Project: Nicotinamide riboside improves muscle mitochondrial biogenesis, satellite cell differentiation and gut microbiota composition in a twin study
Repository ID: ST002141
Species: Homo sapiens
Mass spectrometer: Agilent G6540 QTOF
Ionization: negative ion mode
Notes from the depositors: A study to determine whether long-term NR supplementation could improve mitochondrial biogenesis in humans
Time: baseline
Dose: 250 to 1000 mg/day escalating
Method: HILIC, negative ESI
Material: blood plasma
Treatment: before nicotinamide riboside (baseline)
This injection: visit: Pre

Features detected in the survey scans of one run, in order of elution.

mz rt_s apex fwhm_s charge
538.997 323 9.9e2 10 -
551.001 323 9.7e2 19 -
280.981 323 9.6e2 6 -
386.994 323 9.2e2 29 -
546.994 323 9.1e2 9 -
342.993 323 9.1e2 15 -
530.995 323 8.8e2 7 -
694.985 323 8.7e2 15 -
747.007 323 8.4e2 15 -
518.992 323 8.3e2 6 -
402.996 323 8.3e2 9 -
572.998 324 9.6e2 24 -
256.987 324 9.2e2 17 -
396.995 324 8.7e2 14 -
544.972 324 8.7e2 6 -
435.002 324 8.3e2 10 -
354.994 324 8.2e2 10 -
653.003 324 8.0e2 12 -
356.995 325 1.1e3 57 -
380.995 325 1.1e3 10 -
368.109 325 1.1e3 13 -
262.994 325 1.0e3 24 -
212.994 325 9.5e2 13 -
480.995 325 9.2e2 28 -
560.997 325 9.1e2 11 -
107.035 325 8.2e2 15 -
394.985 325 1.2e3 15 -
192.991 325 1.1e3 5 -
61.988 325 1.0e3 14 -
632.993 325 8.5e2 10 -
619.007 325 8.3e2 24 -
131.035 326 1.1e3 3 -
376.993 326 9.7e2 5 -
529.000 326 9.6e2 20 -
436.996 326 9.5e2 18 -
252.991 326 8.9e2 3 -
556.993 326 8.2e2 18 -
414.996 326 1.1e3 8 -
291.006 326 1.1e3 6 -
344.982 326 9.9e2 4 -
456.991 326 9.9e2 7 -
118.993 326 9.4e2 26 -
366.997 326 8.4e2 7 -
659.002 326 8.1e2 13 -
433.000 327 1.0e3 31 -
584.999 327 9.2e2 18 -
699.002 327 8.0e2 36 -
400.994 328 1.1e3 9 -
398.999 328 8.5e2 4 -
595.005 328 8.9e2 7 -
1033.991 329 1.2e3 37 1
300.992 329 9.3e2 7 -
494.990 329 9.2e2 9 -
268.987 330 1.1e3 39 -
408.991 330 1.1e3 6 -
450.996 330 9.3e2 8 -
466.997 330 9.0e2 7 -
429.001 330 8.0e2 11 -
610.992 332 9.2e2 9 -
378.998 332 8.2e2 10 -
516.995 333 8.2e2 20 -
468.995 334 8.7e2 7 -
513.006 334 8.4e2 6 -
348.070 335 9.6e2 2 -
520.991 335 9.5e2 9 -
342.986 335 8.7e2 6 -
534.994 335 8.1e2 11 -
504.996 336 8.3e2 7 -
334.989 336 8.7e2 12 -
314.993 336 8.3e2 12 -
426.993 336 8.3e2 7 -
384.936 337 1.1e3 2 -
400.995 338 1.1e3 15 -
186.103 338 8.5e2 4 -
318.983 339 8.0e2 10 -
458.988 339 9.2e2 11 -
388.990 339 8.9e2 4 -
296.998 339 8.1e2 12 -
340.991 340 9.2e2 4 -
226.993 340 9.0e2 13 -
497.005 340 8.7e2 9 -
444.985 340 1.1e3 21 -
344.980 340 9.1e2 6 -
372.995 340 8.9e2 6 -
384.996 340 8.8e2 9 -
446.996 340 8.2e2 9 -
396.995 341 1.2e3 12 -
452.998 341 9.1e2 38 -
356.992 342 1.1e3 12 -
532.996 342 9.1e2 7 -
332.998 342 8.4e2 11 -
552.998 342 8.2e2 15 -
356.999 342 1.1e3 10 -
582.997 342 1.1e3 14 -
567.000 342 8.4e2 22 -
368.991 343 1.1e3 44 -
342.988 343 1.1e3 12 -
737.008 343 8.6e2 4 -
388.997 343 8.2e2 20 -
376.988 344 1.2e3 24 -
620.998 344 8.3e2 20 -
314.991 345 1.1e3 27 -
468.992 345 9.6e2 9 -
550.996 345 9.2e2 21 -
618.997 345 9.0e2 15 -
547.001 345 8.0e2 4 -
594.993 345 8.5e2 13 -
436.990 345 8.2e2 7 -
394.986 346 1.0e3 18 -
318.991 346 8.6e2 12 -
579.001 346 8.3e2 7 -
555.001 347 1.3e3 64 -
426.986 347 1.1e3 18 -
522.999 347 1.0e3 28 -
306.996 347 9.9e2 15 -
514.998 347 8.5e2 12 -
609.000 347 8.4e2 13 -
406.995 347 8.3e2 8 -
474.996 347 8.1e2 23 -
662.998 347 8.1e2 14 -
322.997 347 8.0e2 3 -
344.986 348 1.2e3 10 -
135.030 348 1.2e3 2 -
420.997 348 1.1e3 15 -
434.996 348 1.0e3 20 -
482.998 348 9.6e2 21 -
558.996 348 9.5e2 11 -
370.993 348 9.2e2 18 -
382.996 348 9.2e2 19 -
502.995 348 9.1e2 13 -
548.999 348 9.0e2 17 -
679.004 348 9.0e2 35 -
444.993 348 8.8e2 8 -
572.997 348 8.8e2 89 -
508.997 348 8.7e2 9 -
731.004 348 8.7e2 12 -
450.998 348 8.4e2 3 -
231.932 348 8.3e2 5 -
533.002 348 8.1e2 8 -
442.994 348 8.1e2 18 -
350.995 348 1.1e3 16 -
339.003 348 1.1e3 7 -
607.002 348 9.6e2 6 -
418.997 348 9.5e2 16 -
300.991 348 9.3e2 10 -
484.998 348 9.2e2 14 -
430.991 348 9.1e2 29 -
744.999 348 8.5e2 6 -
394.992 349 8.7e2 9 -
729.003 349 8.1e2 10 -
534.999 349 8.0e2 6 -
696.999 350 9.7e2 23 -
408.997 350 9.3e2 5 -
350.989 350 8.0e2 5 -
452.989 351 8.2e2 4 -
666.996 351 9.2e2 45 -
406.992 352 8.8e2 8 -
622.999 352 8.1e2 15 -
292.988 352 8.1e2 20 -
630.994 353 9.1e2 4 -
765.001 353 8.6e2 28 -
391.000 353 1.3e3 7 -
568.994 353 1.1e3 10 -
652.995 353 9.0e2 9 -
432.998 353 8.8e2 13 -
717.002 353 8.7e2 12 -
584.996 353 8.1e2 20 -
436.997 354 1.0e3 15 -
565.002 354 9.9e2 13 -
709.001 354 8.4e2 30 -
644.997 354 8.1e2 10 -
408.990 354 1.1e3 19 -
649.001 354 9.4e2 11 -
487.002 355 9.4e2 8 -
636.999 355 8.5e2 31 -
456.993 355 8.3e2 43 -
461.001 355 8.0e2 4 -
186.038 356 1.3e3 4 -
416.999 356 1.1e3 17 -
664.999 356 8.9e2 20 -
643.002 356 8.5e2 35 -
604.999 356 9.5e2 20 -
490.994 357 1.2e3 64 -
308.998 357 1.1e3 32 -
306.999 357 9.7e2 14 -
264.995 357 9.4e2 9 -
202.997 357 9.4e2 7 -
498.998 357 8.9e2 18 -
733.002 357 8.7e2 59 -
488.997 358 8.6e2 20 -
444.994 358 8.5e2 6 -
542.997 358 8.1e2 2 -
324.990 358 8.7e2 4 -
486.997 358 8.5e2 12 -
526.997 358 8.3e2 32 -
372.999 358 8.2e2 10 -
707.005 359 8.9e2 18 -
424.991 359 8.9e2 26 -
404.994 359 8.6e2 13 -
785.003 359 8.2e2 7 -
575.002 359 8.3e2 6 -
518.991 359 8.0e2 8 -
374.991 360 1.2e3 61 -
250.995 360 1.0e3 20 -
530.996 360 1.0e3 10 -
236.979 360 9.4e2 9 -
344.983 361 1.0e3 7 -
450.990 361 1.1e3 17 -
448.988 361 9.4e2 4 -
392.990 361 9.1e2 13 -
580.993 362 9.3e2 14 -
571.002 362 9.1e2 11 -
493.003 362 8.5e2 6 -
394.990 362 8.3e2 5 -
681.005 362 8.2e2 17 -
458.992 362 1.0e3 24 -
567.002 362 9.0e2 3 -
436.992 362 8.3e2 6 -
318.990 362 8.2e2 6 -
635.004 363 1.2e3 4 -
610.995 363 9.6e2 5 -
552.997 363 8.9e2 18 -
534.997 363 8.5e2 8 -
256.987 363 8.3e2 6 -
514.995 364 1.0e3 12 -
482.995 364 9.9e2 12 -
488.998 364 9.8e2 7 -
454.994 364 9.8e2 9 -
502.991 364 9.1e2 6 -
508.995 364 8.0e2 4 -
350.992 364 1.1e3 42 -
326.991 364 1.1e3 4 -
715.001 364 9.0e2 6 -
362.991 364 8.4e2 5 -
228.991 364 8.3e2 32 -
400.990 365 1.0e3 12 -
470.996 365 8.5e2 23 -
302.988 365 8.4e2 12 -
769.005 365 1.0e3 28 -
555.002 365 1.0e3 13 -
376.990 365 8.8e2 13 -
506.991 365 8.7e2 9 -
468.990 366 9.8e2 7 -
336.992 366 9.4e2 18 -
516.994 366 9.0e2 4 -
474.998 366 8.2e2 14 -
464.998 366 8.1e2 15 -
259.001 367 1.2e3 9 -
422.999 367 9.0e2 24 -
763.001 367 9.5e2 27 -
502.997 367 8.6e2 15 -
494.987 368 8.3e2 6 -
318.983 369 1.0e3 6 -
404.986 369 9.5e2 4 -
240.991 369 8.4e2 18 -
531.001 369 8.1e2 8 -
356.990 369 8.1e2 6 -
226.994 369 1.0e3 19 -
485.000 369 8.5e2 17 -
400.997 370 9.1e2 10 -
300.994 370 1.0e3 47 -
500.997 370 9.8e2 22 -
715.000 370 9.2e2 22 -
515.004 370 8.7e2 15 -
468.994 371 1.0e3 8 -
582.996 371 9.5e2 8 -
376.987 372 8.5e2 4 -
430.998 372 9.8e2 20 -
294.986 373 1.3e3 12 -
432.994 373 9.2e2 3 -
659.002 373 8.6e2 18 -
318.989 373 8.4e2 8 -
386.985 374 9.8e2 4 -
118.993 374 9.1e2 15 -
344.989 374 8.9e2 10 -
466.994 374 8.6e2 9 -
584.995 374 8.2e2 7 -
548.997 374 8.1e2 50 -
352.991 374 8.0e2 7 -
426.991 375 9.2e2 34 -
532.997 375 8.8e2 25 -
448.996 375 8.4e2 20 -
506.996 375 8.1e2 13 -
558.993 375 9.1e2 6 -
594.989 375 8.7e2 7 -
384.996 375 8.7e2 7 -
392.994 376 9.7e2 21 -
272.996 376 8.9e2 7 -
376.990 376 8.9e2 13 -
694.998 376 8.7e2 23 -
665.009 376 8.2e2 14 -
298.995 376 8.2e2 7 -
127.051 376 8.0e2 2 -
400.992 376 1.1e3 12 -
344.985 376 1.0e3 3 -
416.999 376 1.0e3 17 -
516.996 376 9.6e2 23 -
565.003 376 9.6e2 10 -
469.001 376 9.2e2 4 -
450.999 376 8.6e2 18 -
332.999 376 8.5e2 18 -
540.994 376 8.1e2 18 -
412.994 376 8.1e2 20 -
276.993 377 1.3e3 45 -
390.999 377 1.1e3 18 -
587.001 377 1.0e3 18 -
436.998 377 9.6e2 22 -
518.992 377 9.3e2 19 -
629.001 377 9.2e2 46 -
373.000 377 8.1e2 15 -
522.997 378 1.1e3 11 -
268.987 378 1.1e3 31 -
418.996 378 1.0e3 26 -
338.995 378 9.9e2 9 -
560.994 378 8.9e2 9 -
302.992 378 8.7e2 23 -
424.992 378 8.6e2 6 -
322.994 378 9.7e2 13 -
461.000 378 9.6e2 10 -
473.002 379 9.2e2 14 -
382.998 379 9.0e2 22 -
482.997 380 9.3e2 18 -
554.999 380 9.1e2 56 -
619.000 380 8.7e2 12 -
364.996 380 9.3e2 31 -
438.995 380 8.8e2 9 -
568.999 381 9.9e2 7 -
352.991 382 1.0e3 23 -
631.008 382 8.7e2 10 -
226.994 383 1.0e3 17 -
450.997 383 9.4e2 8 -
713.998 383 9.1e2 9 -
346.994 383 8.4e2 7 -
394.993 383 8.3e2 23 -
432.994 383 1.0e3 15 -
734.986 383 9.9e2 9 -
1057.992 383 9.8e2 8 -
434.995 383 9.2e2 19 -
341.000 383 8.5e2 7 -
444.995 383 8.4e2 5 -
584.998 383 8.4e2 14 -
1033.993 384 1.1e3 14 -
469.002 384 8.4e2 10 -
687.001 384 8.2e2 24 -
1035.009 385 1.0e3 7 -
1405.012 385 8.8e2 5 1
504.994 385 8.6e2 13 -
480.991 386 9.6e2 9 -
220.987 386 9.0e2 8 -
711.987 386 1.2e3 9 -
396.993 386 1.1e3 15 -
661.010 386 9.0e2 4 -
1080.986 386 8.8e2 7 1
402.994 386 8.6e2 18 -
716.997 386 8.1e2 12 -
392.988 386 8.0e2 14 -
710.999 387 8.2e2 20 -
188.981 388 1.1e3 7 -
485.000 388 8.5e2 7 -
308.998 389 1.1e3 46 -
590.996 389 8.8e2 29 -
488.995 389 8.8e2 39 -
729.003 389 8.5e2 37 -
695.002 389 8.3e2 9 -
318.986 389 1.0e3 10 -
647.001 389 9.3e2 29 -
324.993 389 9.2e2 23 -
340.995 390 9.4e2 7 -
262.994 390 8.3e2 18 -
382.996 390 8.0e2 18 -
254.988 391 1.1e3 5 -
542.079 391 9.5e2 2 -
604.999 391 8.6e2 39 -
346.998 391 8.3e2 6 -
587.001 391 9.5e2 22 -
455.006 391 9.2e2 5 -
438.993 391 9.1e2 2 -
366.991 392 1.1e3 9 -
540.994 392 9.2e2 9 -
563.000 392 9.6e2 15 -
595.006 392 8.6e2 4 -
420.994 392 8.4e2 10 -
406.994 393 9.7e2 36 -
458.990 393 8.7e2 6 -
294.985 394 1.1e3 25 -
440.995 394 9.7e2 30 -
526.996 394 9.2e2 27 -
470.995 394 8.4e2 19 -
384.994 395 1.0e3 15 -
650.999 395 8.5e2 6 -
416.998 395 8.3e2 18 -
518.998 395 8.9e2 19 -
582.994 395 8.4e2 5 -
228.991 395 8.1e2 4 -
466.999 396 9.9e2 26 -
259.001 396 8.2e2 23 -
399.000 396 8.0e2 17 -
472.996 397 9.6e2 22 -
368.993 397 9.3e2 28 -
386.991 397 8.1e2 18 -
